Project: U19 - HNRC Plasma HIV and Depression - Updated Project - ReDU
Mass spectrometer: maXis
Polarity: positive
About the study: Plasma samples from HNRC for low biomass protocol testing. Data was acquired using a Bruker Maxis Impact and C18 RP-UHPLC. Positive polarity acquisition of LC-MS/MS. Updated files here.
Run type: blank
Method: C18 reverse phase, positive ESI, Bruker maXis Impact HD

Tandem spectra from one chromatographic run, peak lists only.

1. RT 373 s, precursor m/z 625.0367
strong (>30%): 622.0291
medium (5-30%): 623.0320 540.0062
weak (<5%): 477.9898 558.0186

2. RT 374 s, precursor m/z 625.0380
strong (>30%): 622.0287
medium (5-30%): 623.0314 540.0067
weak (<5%): 477.9897 558.0186

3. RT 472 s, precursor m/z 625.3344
strong (>30%): 622.0288
medium (5-30%): 623.0313 540.0060 477.9896
weak (<5%): 558.0165

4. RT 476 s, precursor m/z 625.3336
strong (>30%): 622.0286
medium (5-30%): 623.0316 540.0051
weak (<5%): 477.9887 558.0167

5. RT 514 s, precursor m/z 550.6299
strong (>30%): 550.6277
medium (5-30%): 123.0428 303.1658

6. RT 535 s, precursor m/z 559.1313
strong (>30%): 559.1313
medium (5-30%): 357.0695 223.0655 301.0564 299.0599 225.0574 358.0659 227.0412 287.0082 285.0109

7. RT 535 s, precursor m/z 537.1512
strong (>30%): 355.0709 223.0650 285.0089 299.0616 356.0722 225.0409
medium (5-30%): 267.0013 357.0654 286.0111 73.0462

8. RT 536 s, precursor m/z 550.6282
strong (>30%): 550.6298 355.0705 299.0624 223.0645 285.0089 225.0435
medium (5-30%): 371.1019 281.0512 266.9997 356.0722

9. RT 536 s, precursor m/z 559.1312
strong (>30%): 559.1287
medium (5-30%): 301.0609 357.0688 223.0660 299.0652 224.0650 225.0561 287.0099
weak (<5%): 285.0099 358.0710

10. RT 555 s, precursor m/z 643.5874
strong (>30%): 171.0136 391.3082 153.0033 137.0080 121.0138 643.5870 155.0193
medium (5-30%): 392.3094 393.3087 173.0129

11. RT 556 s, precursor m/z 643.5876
strong (>30%): 171.0140 391.3075 153.0033 643.5874 137.0091 155.0197 121.0144
medium (5-30%): 392.3065 407.2998 138.0091

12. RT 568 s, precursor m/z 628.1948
strong (>30%): 355.0702 223.0642 299.0631 356.0706
medium (5-30%): 285.0103 359.0316 171.0143 357.0689 137.0098 225.0438

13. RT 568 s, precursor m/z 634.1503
strong (>30%): 634.1511
medium (5-30%): 357.0676 358.0723 356.0706 223.0632 361.0236 224.0680 301.0632
weak (<5%): 300.0666 285.0135

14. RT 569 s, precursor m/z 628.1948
strong (>30%): 355.0698 223.0636 299.0628 285.0106 356.0702
medium (5-30%): 225.0445 359.0289 357.0686 371.1010 300.0646

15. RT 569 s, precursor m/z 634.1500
strong (>30%): 634.1514
medium (5-30%): 357.0706 358.0710 223.0656 301.0624 225.0575 356.0725 355.0702 374.1002 287.0125

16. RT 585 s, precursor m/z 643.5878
strong (>30%): 171.0148 137.0082 391.3065 153.0036 121.0134 155.0193
medium (5-30%): 643.5867 392.3072 172.0137 154.0035

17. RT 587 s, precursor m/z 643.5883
strong (>30%): 171.0142 391.3062 153.0036 137.0083 121.0135
medium (5-30%): 155.0175 643.5893 392.3080 172.0155 173.0128

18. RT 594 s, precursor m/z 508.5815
strong (>30%): 508.5838
medium (5-30%): 508.5283

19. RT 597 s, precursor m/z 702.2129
strong (>30%): 355.0712 299.0621 359.0283 223.0642 356.0711
medium (5-30%): 285.0080 429.0892 371.1012 357.0690 225.0428

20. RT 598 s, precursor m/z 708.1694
strong (>30%): 708.1686
medium (5-30%): 358.0691 357.0693 356.0726 355.0692 361.0260 360.0273 287.0093 301.0609 373.0976

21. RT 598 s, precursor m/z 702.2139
strong (>30%): 355.0710 299.0628 223.0645 359.0289 356.0710
medium (5-30%): 285.0108 371.1023 429.0880 357.0681 225.0443

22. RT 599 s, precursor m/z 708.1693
strong (>30%): 708.1700
medium (5-30%): 357.0661 358.0701 223.0641 355.0719 356.0707 301.0626 432.0845 361.0312 300.0616

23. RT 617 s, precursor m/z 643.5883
strong (>30%): 171.0142 391.3072 153.0038 137.0084 643.5842
medium (5-30%): 121.0136 392.3083 155.0197 172.0138 407.2997

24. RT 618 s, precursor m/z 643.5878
strong (>30%): 171.0145 391.3063 153.0039 643.5883 137.0073 121.0139 392.3087 155.0185
medium (5-30%): 172.0150 393.3077

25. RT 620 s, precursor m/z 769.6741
strong (>30%): 769.6716
medium (5-30%): 767.7254 213.0067 229.0039 179.0028 197.0115 194.9970 214.9884 247.0138 435.2730

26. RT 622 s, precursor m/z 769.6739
strong (>30%): 769.6795 229.0012
medium (5-30%): 767.7239 197.0128 194.9989 213.0054 214.9852 179.0022 210.9888 180.9816

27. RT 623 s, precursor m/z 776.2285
strong (>30%): 355.0708 359.0309 299.0648 371.1018 356.0713
medium (5-30%): 223.0649 357.0690 429.0910 372.1013 445.1164

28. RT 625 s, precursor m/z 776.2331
strong (>30%): 355.0711 299.0630 359.0294 356.0708 223.0648 371.1015
medium (5-30%): 429.0882 285.0121 357.0699 300.0629

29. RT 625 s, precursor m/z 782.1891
strong (>30%): 782.1878 357.0680
medium (5-30%): 355.0713 356.0695 301.0605 358.0699 299.0642 223.0637 359.0286 361.0273

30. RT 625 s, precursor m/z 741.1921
strong (>30%): 299.0625 359.0291 167.0563 281.0524 149.0452
medium (5-30%): 239.0947 415.0395 300.0635 355.0688 739.6918

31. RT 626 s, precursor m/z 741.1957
strong (>30%): 299.0628 359.0291 167.0565 281.0515 149.0453
medium (5-30%): 300.0637 239.0956 739.6923 415.0386 355.0696

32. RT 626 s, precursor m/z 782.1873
strong (>30%): 782.1885 357.0660
medium (5-30%): 356.0709 301.0601 355.0707 358.0671 223.0656 361.0297 373.0996 299.0624

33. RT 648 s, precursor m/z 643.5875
strong (>30%): 171.0147 391.3063 153.0041 643.5860 137.0093 121.0128
medium (5-30%): 155.0191 392.3101 172.0146 139.0045

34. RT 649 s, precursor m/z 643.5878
strong (>30%): 171.0139 391.3055 137.0083 643.5842 153.0034 155.0199
medium (5-30%): 392.3089 121.0147 172.0144 373.2937

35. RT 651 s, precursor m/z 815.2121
strong (>30%): 355.0706 299.0635 239.0948
medium (5-30%): 167.0562 359.0274 415.0370 149.0442 300.0632 356.0768 221.0855

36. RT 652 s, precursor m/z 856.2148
strong (>30%): 357.0686 355.0710 356.0719 856.2072 358.0674 299.0617 361.0276 359.0300 431.0878 371.1029

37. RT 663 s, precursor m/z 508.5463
strong (>30%): 508.5524
medium (5-30%): 505.5441 282.2887 506.5604 323.1542 505.3145 506.4729
weak (<5%): 124.0876

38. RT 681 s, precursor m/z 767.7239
strong (>30%): 767.7245
medium (5-30%): 765.7101 194.9970 213.0105 765.6156 247.0110
weak (<5%): 197.0135 123.0444 229.0004 232.9933

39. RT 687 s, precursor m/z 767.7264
strong (>30%): 767.7233
medium (5-30%): 765.7114 197.0042 213.0089
weak (<5%): 229.0048 435.2748

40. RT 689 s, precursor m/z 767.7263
strong (>30%): 767.7251
medium (5-30%): 765.6930
weak (<5%): 179.0015 214.9884 123.0425 229.0008 193.0808 711.6627

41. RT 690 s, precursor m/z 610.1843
strong (>30%): 355.0692 285.0102 239.0970 356.0715 299.0611
medium (5-30%): 357.0683 167.0565 266.9990 418.9969 149.0447

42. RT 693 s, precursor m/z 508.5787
strong (>30%): 508.5809
medium (5-30%): 505.3381 505.5417 506.3316
weak (<5%): 284.2935 123.0812 381.1883 506.5345

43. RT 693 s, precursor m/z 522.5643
strong (>30%): 522.5629
medium (5-30%): 195.0986 299.0582 279.1559 193.0830 123.0453 298.3125 291.1651 298.3470

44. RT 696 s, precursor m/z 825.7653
strong (>30%): 825.7638 823.7658
medium (5-30%): 533.3863 767.7191 449.2871 213.0046 823.4897 229.0066

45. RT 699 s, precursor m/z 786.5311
strong (>30%): 124.0870 607.3914 663.4531 551.3281
medium (5-30%): 608.3939 495.2641 664.4580 122.0968 552.3327 784.7267

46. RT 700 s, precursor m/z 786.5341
strong (>30%): 124.0870 607.3893 663.4517 551.3292
medium (5-30%): 495.2639 552.3344 608.3953 664.4524 122.0959 496.2721

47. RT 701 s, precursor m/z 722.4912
strong (>30%): 685.4347 607.3923 551.3288 495.2671 663.4535
medium (5-30%): 686.4356 608.3961 552.3325 496.2694 664.4536

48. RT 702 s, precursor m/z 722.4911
strong (>30%): 685.4360 551.3295 495.2675 607.3928
medium (5-30%): 663.4568 608.3956 686.4384 552.3289 496.2719 664.4584

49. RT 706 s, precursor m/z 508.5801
strong (>30%): 508.5788
medium (5-30%): 284.2966 505.5570 317.1822 505.3874

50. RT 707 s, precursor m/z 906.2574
strong (>30%): 355.0700 429.0902 239.0956 299.0637 356.0717 359.0287
medium (5-30%): 281.0530 415.0333 431.0880 430.0913

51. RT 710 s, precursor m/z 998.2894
strong (>30%): 355.0692 371.1024 359.0301 299.0624 429.0884
medium (5-30%): 356.0713 372.1018 357.0676 445.1207 223.0645

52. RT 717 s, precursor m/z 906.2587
strong (>30%): 355.0699 429.0897 359.0314 299.0626 356.0710 239.0977 225.0446 430.0893
medium (5-30%): 357.0683 221.0866

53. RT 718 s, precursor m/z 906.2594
strong (>30%): 355.0716 429.0886 239.0964 299.0634 359.0312 430.0885 356.0735
medium (5-30%): 225.0443 431.0894 415.0370

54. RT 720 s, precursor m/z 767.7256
strong (>30%): 767.7253
weak (<5%): 123.0414 765.7131 764.7069 181.0815 221.1149 215.0025

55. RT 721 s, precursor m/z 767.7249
strong (>30%): 767.7245
weak (<5%): 123.0434 765.7131

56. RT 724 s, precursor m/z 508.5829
strong (>30%): 508.5843
medium (5-30%): 323.1466 506.5477

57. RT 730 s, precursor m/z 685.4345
strong (>30%): 685.4370
medium (5-30%): 429.0912 359.0248 683.6277 239.0945 683.5549 355.0675

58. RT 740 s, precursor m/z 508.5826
strong (>30%): 508.5814
medium (5-30%): 256.2608 251.1274 209.0779 277.1393
weak (<5%): 137.0579

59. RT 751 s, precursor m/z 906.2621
strong (>30%): 355.0704 429.0884 239.0952 359.0281 299.0633 430.0854 356.0721 221.0848 167.0564
medium (5-30%): 281.0529

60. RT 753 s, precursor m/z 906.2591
strong (>30%): 355.0701 429.0889 359.0297 239.0950 299.0626
medium (5-30%): 430.0882 225.0439 356.0717 221.0862 431.0872

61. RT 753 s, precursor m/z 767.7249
strong (>30%): 767.7233
weak (<5%): 95.0856 765.7133 764.7020 711.7056

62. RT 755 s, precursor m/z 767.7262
strong (>30%): 767.7267
weak (<5%): 711.7033 765.4918 765.7044 123.0413 712.6933
